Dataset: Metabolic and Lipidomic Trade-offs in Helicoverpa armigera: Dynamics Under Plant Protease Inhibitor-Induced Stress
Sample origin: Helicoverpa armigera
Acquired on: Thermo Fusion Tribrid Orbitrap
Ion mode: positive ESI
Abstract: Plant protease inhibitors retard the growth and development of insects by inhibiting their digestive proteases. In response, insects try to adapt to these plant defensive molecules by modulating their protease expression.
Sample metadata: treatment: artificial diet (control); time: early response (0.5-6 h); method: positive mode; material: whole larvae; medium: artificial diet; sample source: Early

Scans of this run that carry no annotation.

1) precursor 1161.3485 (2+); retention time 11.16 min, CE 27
184.072 / 100 | 780.546 / 30 | 597.481 / 17 |
758.565 / 16 | 721.472 / 15 | 806.561 / 14 |
146.981 / 10 | 623.496 / 9 | 747.486 / 8 |
784.581 / 8 | 173.501 / 7 | 86.096 / 5 |
781.550 / 5 | 759.570 / 4 | 722.476 / 3 |
598.485 / 3 | 807.566 / 3 | 198.088 / 2 |
185.076 / 2 | 780.623 / 2

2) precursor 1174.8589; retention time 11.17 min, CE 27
184.072 / 100 | 623.496 / 17 | 146.981 / 16 |
86.096 / 9 | 806.561 / 8 | 747.489 / 8 |
597.481 / 8 | 780.545 / 5 | 624.499 / 5 |
721.472 / 5 | 784.581 / 4 | 601.514 / 3 |
185.075 / 3 | 598.484 / 3 | 807.563 / 3 |
748.491 / 3 | 124.999 / 3 | 575.501 / 2

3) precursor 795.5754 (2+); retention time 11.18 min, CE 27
184.072 / 100 | 623.496 / 28 | 806.561 / 24 |
747.488 / 20 | 146.981 / 12 | 784.580 / 12 |
86.096 / 7 | 807.565 / 6 | 601.514 / 5 |
624.500 / 4 | 748.493 / 4 | 173.503 / 2

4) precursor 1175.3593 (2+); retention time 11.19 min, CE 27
184.072 / 100 | 806.562 / 18 | 623.496 / 14 |
807.564 / 13 | 747.489 / 12 | 146.981 / 11 |
784.579 / 10 | 780.546 / 9 | 748.492 / 8 |
785.583 / 7 | 597.481 / 7 | 624.500 / 7 |
86.096 / 7 | 185.076 / 7 | 781.548 / 6 |
721.472 / 6 | 758.563 / 5 | 722.475 / 4 |
173.501 / 4 | 759.567 / 4 | 598.484 / 3 |
808.568 / 3 | 601.515 / 3

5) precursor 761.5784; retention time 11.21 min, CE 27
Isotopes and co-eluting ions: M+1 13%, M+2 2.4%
184.072 / 100 | 185.076 / 35 | 186.076 / 26 |
187.080 / 3 | 761.574 / 3 | 86.096 / 3

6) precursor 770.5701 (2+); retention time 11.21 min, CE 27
184.072 / 100 | 770.564 / 10 | 629.537 / 7 |
781.549 / 4 | 597.481 / 3 | 780.546 / 2 |
598.484 / 2 | 146.981 / 2 | 86.096 / 2 |
722.478 / 2

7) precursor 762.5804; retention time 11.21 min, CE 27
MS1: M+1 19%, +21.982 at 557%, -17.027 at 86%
184.072 / 100 | 186.076 / 45 | 185.076 / 44 |
187.080 / 11 | 86.096 / 4 | 762.576 / 4

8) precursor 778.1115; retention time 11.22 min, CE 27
184.072 / 100 | 148.841 / 63 | 603.531 / 61 |
595.465 / 50 | 148.829 / 37 | 148.852 / 34 |
502.328 / 30 | 148.862 / 28 | 177.199 / 26 |
533.576 / 24 | 428.834 / 23 | 354.937 / 23 |
724.977 / 23 | 325.316 / 22 | 478.325 / 22 |
372.087 / 22 | 258.899 / 21 | 362.743 / 21

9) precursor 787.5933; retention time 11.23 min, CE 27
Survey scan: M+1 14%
184.072 / 100 | 185.076 / 33 | 186.076 / 24 |
86.096 / 4 | 787.589 / 3 | 187.080 / 3

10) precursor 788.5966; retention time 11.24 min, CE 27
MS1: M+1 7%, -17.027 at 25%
184.072 / 100 | 185.076 / 42 | 186.076 / 40 |
603.530 / 16 | 187.080 / 10 | 86.096 / 4 |
788.591 / 4

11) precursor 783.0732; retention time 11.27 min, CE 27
184.072 / 100 | 86.096 / 4 | 185.075 / 2

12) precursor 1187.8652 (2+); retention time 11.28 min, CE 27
184.072 / 100 | 806.561 / 37 | 623.497 / 28 |
747.488 / 22 | 784.580 / 19 | 807.565 / 13 |
146.981 / 12 | 624.500 / 9 | 785.583 / 8 |
748.492 / 8 | 86.096 / 7 | 173.500 / 6 |
601.515 / 4 | 185.075 / 3 | 808.568 / 3 |
124.999 / 3 | 749.494 / 2

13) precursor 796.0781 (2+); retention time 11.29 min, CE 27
184.072 / 100 | 623.497 / 23 | 806.561 / 20 |
747.488 / 16 | 146.981 / 11 | 784.580 / 9 |
624.500 / 8 | 807.565 / 8 | 748.492 / 6 |
86.096 / 5 | 185.075 / 4 | 785.583 / 4 |
601.515 / 4

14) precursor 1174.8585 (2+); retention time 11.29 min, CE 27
184.072 / 100 | 806.561 / 24 | 623.497 / 15 |
747.488 / 15 | 780.546 / 15 | 784.580 / 14 |
146.981 / 10 | 807.565 / 9 | 597.481 / 9 |
721.472 / 8 | 86.096 / 8 | 758.564 / 6 |
781.548 / 6 | 624.500 / 6 | 748.493 / 4 |
785.582 / 3 | 185.075 / 3 | 173.503 / 3 |
598.485 / 3 | 722.477 / 2 | 759.567 / 2 |
601.514 / 2

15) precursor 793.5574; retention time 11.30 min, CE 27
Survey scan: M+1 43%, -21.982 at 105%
146.981 / 100 | 597.481 / 63 | 623.497 / 61 |
721.473 / 24 | 747.489 / 22 | 86.096 / 20 |
575.499 / 19 | 780.546 / 19 | 601.515 / 17 |
598.484 / 11 | 624.500 / 9 | 184.072 / 8 |
604.531 / 8 | 722.476 / 5 | 465.234 / 4 |
748.492 / 3 | 781.548 / 3 | 602.518 / 3 |
95.085 / 3 | 467.248 / 2 | 123.116 / 2 |
576.500 / 2

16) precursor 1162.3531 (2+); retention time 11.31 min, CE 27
184.072 / 100 | 780.546 / 19 | 781.549 / 14 |
597.481 / 12 | 758.565 / 11 | 721.472 / 11 |
806.561 / 10 | 146.981 / 9 | 807.564 / 8 |
623.497 / 7 | 185.075 / 7 | 86.096 / 7 |
759.568 / 7 | 598.484 / 6 | 722.476 / 5 |
747.487 / 5 | 784.580 / 4 | 575.501 / 3 |
624.502 / 3 | 748.491 / 3 | 148.846 / 3 |
785.583 / 3 | 782.556 / 3 | 124.999 / 2 |
173.496 / 2

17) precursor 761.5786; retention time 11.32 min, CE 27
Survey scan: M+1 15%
184.072 / 100 | 185.076 / 35 | 186.076 / 26 |
761.574 / 3 | 187.080 / 3 | 86.096 / 3

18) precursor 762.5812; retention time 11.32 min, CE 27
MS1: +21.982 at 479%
184.072 / 100 | 186.076 / 44 | 185.075 / 43 |
187.080 / 11 | 762.573 / 3 | 86.096 / 3

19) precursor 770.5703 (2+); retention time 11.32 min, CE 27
184.072 / 100 | 770.566 / 10 | 629.537 / 4 |
597.481 / 3 | 781.549 / 3 | 598.485 / 3 |
780.547 / 2 | 86.096 / 2 | 146.981 / 2

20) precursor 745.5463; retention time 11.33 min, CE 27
184.072 / 100 | 604.525 / 9 | 208.204 / 3 |
547.524 / 3 | 236.236 / 2 | 86.096 / 2 |
602.518 / 2

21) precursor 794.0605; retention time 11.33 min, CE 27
146.981 / 100 | 623.496 / 61 | 597.481 / 57 |
184.072 / 54 | 86.096 / 26 | 624.500 / 21 |
747.489 / 20 | 721.473 / 20 | 598.485 / 19 |
780.547 / 17 | 601.515 / 17 | 575.500 / 15 |
605.546 / 13 | 781.548 / 8 | 722.476 / 7 |
748.493 / 7 | 576.504 / 7 | 604.534 / 6 |
602.519 / 4 | 465.235 / 4 | 95.085 / 3 |
109.101 / 3 | 467.251 / 2 | 135.116 / 2 |
83.085 / 2 | 81.069 / 2

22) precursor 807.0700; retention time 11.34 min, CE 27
623.497 / 100 | 146.981 / 65 | 747.489 / 32 |
601.515 / 24 | 624.500 / 21 | 86.096 / 16 |
748.492 / 8 | 602.518 / 5 | 465.235 / 3 |
467.250 / 3

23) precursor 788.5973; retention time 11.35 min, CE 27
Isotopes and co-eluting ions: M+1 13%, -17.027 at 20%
184.072 / 100 | 186.076 / 42 | 185.076 / 40 |
603.531 / 13 | 187.080 / 10 | 86.096 / 4 |
788.590 / 4

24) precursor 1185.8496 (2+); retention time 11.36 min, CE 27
806.561 / 100 | 623.497 / 65 | 747.488 / 55 |
780.546 / 52 | 146.981 / 35 | 807.564 / 34 |
597.482 / 31 | 721.472 / 29 | 748.492 / 20 |
781.549 / 19 | 624.499 / 17 | 86.096 / 15 |
173.501 / 13 | 601.515 / 10 | 722.477 / 10 |
598.485 / 9 | 184.072 / 8 | 575.499 / 5 |
89.617 / 4 | 198.088 / 3 | 808.570 / 3 |
602.518 / 3 | 806.650 / 3 | 806.473 / 3 |
576.503 / 3 | 467.251 / 2 | 502.326 / 2 |
465.235 / 2

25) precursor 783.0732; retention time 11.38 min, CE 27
184.072 / 100 | 86.096 / 3 | 185.075 / 2

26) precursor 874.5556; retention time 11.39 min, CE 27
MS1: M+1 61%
623.497 / 100 | 806.562 / 72 | 747.488 / 56 |
146.981 / 38 | 601.514 / 22 | 86.096 / 10 |
603.532 / 3 | 184.072 / 3 | 467.252 / 2 |
577.510 / 2

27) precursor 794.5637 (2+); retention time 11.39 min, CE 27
184.072 / 100 | 146.981 / 40 | 605.546 / 30 |
623.497 / 23 | 624.500 / 19 | 794.556 / 19 |
611.496 / 19 | 806.562 / 17 | 597.482 / 17 |
807.565 / 16 | 781.550 / 16 | 735.488 / 16 |
598.484 / 15 | 780.545 / 14 | 721.473 / 13 |
748.492 / 13 | 747.489 / 13 | 722.477 / 12 |
86.096 / 10 | 601.517 / 5 | 782.556 / 5 |
219.173 / 4 | 220.176 / 4 | 621.481 / 4 |
625.503 / 4 | 808.567 / 4 | 575.502 / 4 |
589.515 / 4

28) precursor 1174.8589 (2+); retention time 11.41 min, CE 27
184.072 / 100 | 806.562 / 25 | 623.496 / 18 |
747.488 / 16 | 780.545 / 16 | 784.579 / 12 |
146.981 / 10 | 807.563 / 9 | 721.471 / 9 |
86.096 / 8 | 597.482 / 8 | 785.583 / 7 |
758.566 / 6 | 624.501 / 5 | 781.552 / 5 |
173.504 / 4 | 748.494 / 4 | 185.075 / 4 |
722.480 / 3 | 598.486 / 3 | 173.495 / 3 |
124.999 / 2

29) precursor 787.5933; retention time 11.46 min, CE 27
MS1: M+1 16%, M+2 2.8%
184.072 / 100 | 185.076 / 34 | 186.076 / 24 |
86.096 / 3 | 187.080 / 3 | 787.589 / 3

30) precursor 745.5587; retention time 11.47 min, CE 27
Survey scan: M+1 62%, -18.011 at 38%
604.534 / 100 | 184.072 / 14 | 603.531 / 7 |
265.251 / 6 | 266.254 / 4 | 95.085 / 4 |
135.116 / 3 | 121.100 / 2 | 81.069 / 2 |
109.101 / 2 | 97.101 / 2

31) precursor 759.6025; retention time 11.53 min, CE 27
184.072 / 100 | 185.075 / 12 | 86.096 / 3

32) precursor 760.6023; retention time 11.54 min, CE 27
184.072 / 100 | 185.075 / 23 | 186.076 / 8 |
86.096 / 3

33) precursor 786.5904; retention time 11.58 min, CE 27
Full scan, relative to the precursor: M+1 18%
184.072 / 100 | 185.075 / 24 | 186.076 / 9 |
86.096 / 3 | 786.587 / 2

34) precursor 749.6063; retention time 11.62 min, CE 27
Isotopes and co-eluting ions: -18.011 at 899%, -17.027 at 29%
184.072 / 100 | 185.075 / 14 | 186.076 / 7 |
86.096 / 3

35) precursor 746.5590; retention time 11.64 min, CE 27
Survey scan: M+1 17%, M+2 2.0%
605.537 / 100 | 184.072 / 39 | 604.534 / 13 |
603.531 / 9 | 95.085 / 4 | 566.547 / 3 |
81.069 / 3 | 109.101 / 3 | 97.101 / 2

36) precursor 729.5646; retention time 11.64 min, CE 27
184.072 / 100 | 86.096 / 2 | 588.540 / 2

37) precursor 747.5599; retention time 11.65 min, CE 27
184.072 / 100 | 606.541 / 16 | 604.534 / 4 |
605.538 / 3 | 86.096 / 2

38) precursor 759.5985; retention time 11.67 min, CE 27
184.072 / 100 | 185.075 / 12 | 86.096 / 2

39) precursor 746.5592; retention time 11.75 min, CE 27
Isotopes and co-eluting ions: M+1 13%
605.537 / 100 | 184.072 / 43 | 604.534 / 12 |
603.531 / 8 | 95.085 / 4 | 81.069 / 3 |
566.547 / 3 | 109.101 / 2

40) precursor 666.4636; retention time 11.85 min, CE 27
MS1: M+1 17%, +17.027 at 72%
498.272 / 100 | 497.269 / 99 | 554.334 / 93 |
553.331 / 56 | 610.397 / 43 | 496.266 / 33 |
441.206 / 17 | 609.393 / 13 | 442.209 / 11 |
552.328 / 11 | 440.203 / 8 | 666.459 / 8 |
495.263 / 5 | 385.143 / 2

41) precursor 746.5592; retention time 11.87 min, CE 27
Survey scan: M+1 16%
605.537 / 100 | 184.072 / 59 | 604.534 / 12 |
603.530 / 9 | 95.085 / 4 | 81.069 / 3 |
566.547 / 3 | 123.116 / 3 | 109.101 / 3 |
97.101 / 2

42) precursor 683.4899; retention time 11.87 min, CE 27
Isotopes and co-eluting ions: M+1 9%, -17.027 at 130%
610.397 / 100 | 554.334 / 95 | 553.331 / 59 |
497.269 / 50 | 666.459 / 48 | 498.272 / 48 |
609.394 / 30 | 496.266 / 18 | 552.329 / 12 |
441.206 / 4 | 442.209 / 4 | 608.390 / 3 |
440.204 / 2

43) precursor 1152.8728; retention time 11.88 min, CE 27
607.387 / 100 | 663.449 / 83 | 551.325 / 73 |
495.262 / 33 | 184.072 / 16 | 570.516 / 5 |
86.096 / 4 | 694.512 / 4 | 407.184 / 3 |
146.981 / 3 | 371.041 / 2 | 381.878 / 2 |
439.201 / 2 | 1148.833 / 2

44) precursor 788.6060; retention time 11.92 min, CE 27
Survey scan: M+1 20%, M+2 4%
184.072 / 100 | 185.075 / 24 | 186.076 / 9 |
86.096 / 3 | 788.603 / 2

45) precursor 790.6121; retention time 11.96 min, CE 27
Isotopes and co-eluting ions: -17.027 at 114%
184.072 / 100 | 185.076 / 41 | 186.076 / 40 |
187.080 / 9 | 86.096 / 4 | 790.606 / 4 |
605.545 / 3

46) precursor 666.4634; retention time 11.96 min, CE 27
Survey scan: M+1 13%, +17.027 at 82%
497.269 / 100 | 498.272 / 100 | 554.334 / 90 |
553.331 / 59 | 610.397 / 47 | 496.266 / 35 |
441.206 / 16 | 609.394 / 14 | 442.209 / 12 |
552.328 / 11 | 666.459 / 10 | 440.204 / 9 |
495.263 / 3 | 385.144 / 2

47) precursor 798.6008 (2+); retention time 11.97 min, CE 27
184.072 / 100 | 798.599 / 7 | 809.580 / 6 |
625.512 / 6 | 626.516 / 5 | 808.577 / 5 |
146.981 / 5 | 750.507 / 4 | 749.504 / 4 |
185.075 / 4 | 86.096 / 3 | 787.598 / 3 |
786.596 / 3

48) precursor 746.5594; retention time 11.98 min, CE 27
605.541 / 100 | 184.072 / 39 | 604.534 / 7 |
427.248 / 7 | 603.531 / 5 | 95.085 / 5 |
109.101 / 3 | 81.069 / 3 | 97.101 / 3 |
265.251 / 2 | 185.076 / 2

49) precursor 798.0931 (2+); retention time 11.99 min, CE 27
184.072 / 100 | 808.577 / 16 | 625.512 / 14 |
749.504 / 11 | 786.595 / 8 | 146.981 / 8 |
809.581 / 6 | 626.516 / 6 | 750.508 / 5 |
86.096 / 4 | 185.076 / 4 | 787.599 / 3 |
603.530 / 3

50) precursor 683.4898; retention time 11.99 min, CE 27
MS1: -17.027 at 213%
610.397 / 100 | 554.334 / 96 | 553.331 / 71 |
497.269 / 54 | 666.459 / 51 | 498.272 / 51 |
609.394 / 35 | 615.492 / 35 | 496.266 / 18 |
552.328 / 15 | 441.206 / 6 | 442.210 / 3 |
608.391 / 3 | 370.337 / 3 | 369.334 / 2 |
495.261 / 2

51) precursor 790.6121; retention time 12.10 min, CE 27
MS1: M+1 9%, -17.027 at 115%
184.072 / 100 | 185.076 / 42 | 186.076 / 42 |
187.080 / 9 | 86.096 / 4 | 790.610 / 3 |
605.545 / 3 | 124.999 / 2
